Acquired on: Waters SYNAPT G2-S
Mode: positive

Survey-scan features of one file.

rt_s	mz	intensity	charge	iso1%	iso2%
520	225.113	3.0e2	-	-	-
520	638.397	2.7e2	-	-	-
523	399.214	5.4e2	-	-	-
523	289.271	4.5e2	-	-	-
523	537.359	4.1e2	-	-	-
523	665.387	3.6e2	-	-	-
523	580.418	3.5e2	-	-	-
523	926.709	2.7e2	-	-	-
524	240.269	5.7e2	-	-	-
524	951.725	5.3e2	-	-	-
524	173.078	4.0e2	-	-	-
525	694.031	6.0e2	2	50	-
525	726.534	4.8e2	-	-	-
525	485.302	4.4e2	-	-	-
525	453.439	3.7e2	-	-	-
525	533.301	3.4e2	-	-	-
526	716.332	5.3e2	-	-	-
526	283.175	3.7e2	-	-	-
526	674.549	3.4e2	-	-	-
527	703.548	5.6e2	-	-	-
527	509.323	2.6e2	-	-	-
528	996.804	5.5e2	-	-	-
528	239.149	5.2e2	-	-	-
528	533.418	4.8e2	-	-	-
528	509.405	4.5e2	-	-	-
528	292.074	3.2e2	-	-	-
529	457.271	5.7e2	-	-	-
529	141.959	3.8e2	-	-	-
529	218.156	3.2e2	-	-	-
530	686.437	5.6e2	-	-	-
530	809.614	5.4e2	-	-	-
530	365.137	4.5e2	-	-	-
530	777.540	4.5e2	-	-	-
531	669.464	5.1e2	-	-	-
531	720.535	4.0e2	-	-	-
531	1032.805	3.3e2	-	-	-
532	1003.747	5.8e2	-	-	-
532	439.382	4.2e2	-	-	-
532	429.240	4.2e2	-	-	-
532	826.624	3.9e2	-	-	-
533	1025.803	5.0e2	-	-	-
533	1020.763	4.1e2	-	-	-
535	443.335	6.0e2	-	-	-
535	372.346	6.0e2	-	-	-
536	977.780	5.8e2	-	-	-
536	856.601	4.9e2	-	-	-
536	992.771	4.3e2	-	-	-
537	667.561	5.4e2	-	-	-
538	1017.699	6.1e2	-	-	-
538	534.422	4.9e2	-	-	-
538	974.664	4.8e2	-	-	-
538	554.551	4.8e2	-	-	-
538	1014.784	4.4e2	-	-	-
539	1004.738	5.7e2	-	-	-
539	1001.771	4.9e2	-	-	-
539	570.424	4.9e2	-	-	-
540	307.264	5.9e2	-	-	-
540	975.711	5.6e2	-	-	-
541	275.164	4.9e2	-	-	-
541	542.565	3.5e2	-	-	-
543	379.194	5.5e2	-	-	-
543	541.446	4.4e2	-	-	-
544	439.196	5.6e2	-	-	-
544	291.141	5.2e2	-	-	-
545	628.514	4.2e2	-	-	-
546	572.489	5.8e2	-	-	-
546	699.564	5.0e2	-	-	-
547	666.467	4.7e2	-	-	-
549	251.047	5.6e2	-	-	-
549	522.385	5.4e2	-	-	-
549	217.105	5.4e2	-	-	-
549	395.168	5.0e2	-	-	-
550	716.542	5.9e2	-	-	-
550	240.232	5.5e2	-	-	-
551	730.536	4.7e2	-	-	-
551	1013.746	4.7e2	-	-	-
554	491.428	5.2e2	-	-	-
555	351.256	6.0e2	-	-	-
555	538.357	4.7e2	-	-	-
556	864.582	4.3e2	-	-	-
557	538.535	5.6e2	-	-	-
557	501.411	5.2e2	-	-	-
558	177.112	5.4e2	-	-	-
558	1051.851	4.7e2	-	-	-
559	700.232	5.9e2	-	-	-
559	977.744	5.8e2	-	-	-
559	607.492	5.4e2	-	-	-
562	935.612	5.7e2	-	-	-
563	1037.811	5.8e2	-	-	-
565	723.531	6.0e2	-	-	-
566	133.063	5.5e2	-	-	-
567	607.492	5.8e2	-	-	-
567	566.570	4.6e2	-	-	-
570	812.574	5.7e2	-	-	-
571	822.659	5.6e2	-	-	-
572	395.167	5.8e2	-	-	-
572	751.609	4.7e2	-	-	-
572	1032.716	4.3e2	-	-	-
573	994.750	5.3e2	-	-	-
573	503.407	4.8e2	-	-	-
